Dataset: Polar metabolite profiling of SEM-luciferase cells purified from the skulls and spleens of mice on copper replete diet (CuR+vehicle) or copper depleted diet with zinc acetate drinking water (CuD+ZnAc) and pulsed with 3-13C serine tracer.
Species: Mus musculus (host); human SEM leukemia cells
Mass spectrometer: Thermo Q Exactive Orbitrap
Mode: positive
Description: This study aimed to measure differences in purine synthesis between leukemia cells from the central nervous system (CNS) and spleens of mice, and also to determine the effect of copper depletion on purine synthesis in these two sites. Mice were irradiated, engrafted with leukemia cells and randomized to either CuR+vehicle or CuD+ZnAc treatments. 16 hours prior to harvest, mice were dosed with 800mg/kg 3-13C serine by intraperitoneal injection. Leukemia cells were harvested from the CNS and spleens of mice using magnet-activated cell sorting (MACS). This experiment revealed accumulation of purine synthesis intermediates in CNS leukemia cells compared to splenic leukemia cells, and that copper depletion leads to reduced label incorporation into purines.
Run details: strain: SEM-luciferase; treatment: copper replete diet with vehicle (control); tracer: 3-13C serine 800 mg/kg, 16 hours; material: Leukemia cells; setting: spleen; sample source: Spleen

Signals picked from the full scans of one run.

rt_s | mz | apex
368 | 513.052 | 1.0e5
369 | 261.137 | 1.9e5
369 | 119.085 | 1.7e5
369 | 283.122 | 1.3e5
369 | 329.034 | 1.0e5
371 | 187.107 | 2.7e5
371 | 190.107 | 2.7e5
371 | 290.049 | 1.3e5
371 | 126.054 | 1.2e5
371 | 773.323 | 1.2e5
372 | 229.150 | 6.3e5
372 | 189.123 | 5.6e5
372 | 424.066 | 5.1e5
372 | 478.145 | 4.9e5
372 | 555.079 | 4.4e5
372 | 303.071 | 2.7e5
372 | 160.096 | 2.5e5
372 | 363.076 | 2.2e5
372 | 375.073 | 1.9e5
372 | 423.070 | 1.9e5
372 | 343.243 | 1.8e5
372 | 501.360 | 1.8e5
372 | 457.086 | 1.7e5
372 | 396.373 | 1.4e5
372 | 347.081 | 1.4e5
372 | 140.034 | 1.2e5
372 | 612.966 | 1.1e5
373 | 289.063 | 4.9e5
373 | 447.029 | 2.9e5
373 | 157.096 | 2.0e5
373 | 171.089 | 1.8e5
373 | 276.062 | 1.8e5
373 | 294.072 | 1.4e5
373 | 115.050 | 1.3e5
374 | 183.028 | 4.0e5
374 | 245.046 | 1.9e5
374 | 144.157 | 1.7e5
374 | 133.079 | 1.4e5
374 | 350.289 | 1.1e5
375 | 73.076 | 5.0e5
375 | 97.076 | 4.6e5
375 | 140.081 | 4.1e5
375 | 136.086 | 3.8e5
375 | 441.078 | 3.7e5
375 | 145.169 | 2.9e5
375 | 155.033 | 2.5e5
375 | 112.095 | 1.8e5
375 | 266.076 | 1.7e5
375 | 163.097 | 1.6e5
375 | 182.091 | 1.5e5
375 | 359.237 | 1.5e5
375 | 382.323 | 1.2e5
376 | 101.070 | 7.8e5
376 | 445.128 | 6.9e5
376 | 702.979 | 4.4e5
376 | 382.115 | 3.5e5
376 | 141.018 | 3.3e5
376 | 144.096 | 3.1e5
376 | 499.037 | 2.8e5
376 | 778.485 | 2.3e5
376 | 750.375 | 2.2e5
376 | 349.060 | 2.1e5
376 | 137.059 | 1.9e5
376 | 154.049 | 1.7e5
376 | 183.077 | 1.5e5
376 | 118.090 | 1.5e5
376 | 228.228 | 1.2e5
377 | 142.095 | 5.6e5
377 | 263.080 | 3.4e5
377 | 185.044 | 1.8e5
377 | 142.122 | 1.6e5
377 | 167.033 | 1.5e5
377 | 129.102 | 1.5e5
377 | 194.112 | 1.5e5
377 | 745.524 | 1.2e5
377 | 753.530 | 1.2e5
379 | 156.074 | 8.5e5
379 | 127.075 | 8.1e5
379 | 279.061 | 8.0e5
379 | 307.028 | 7.7e5
379 | 118.065 | 5.8e5
379 | 113.023 | 5.7e5
379 | 263.054 | 5.2e5
379 | 173.081 | 4.4e5
379 | 121.064 | 3.3e5
379 | 173.044 | 2.8e5
379 | 267.040 | 2.6e5
379 | 260.069 | 2.5e5
379 | 221.110 | 2.4e5
379 | 210.195 | 2.0e5
379 | 152.081 | 1.7e5
379 | 387.070 | 1.5e5
379 | 179.033 | 1.4e5
380 | 319.050 | 7.4e5
380 | 209.042 | 6.4e5
380 | 171.074 | 4.1e5
380 | 324.203 | 1.5e5
381 | 184.180 | 8.3e5
381 | 286.239 | 6.6e5
381 | 301.020 | 6.0e5
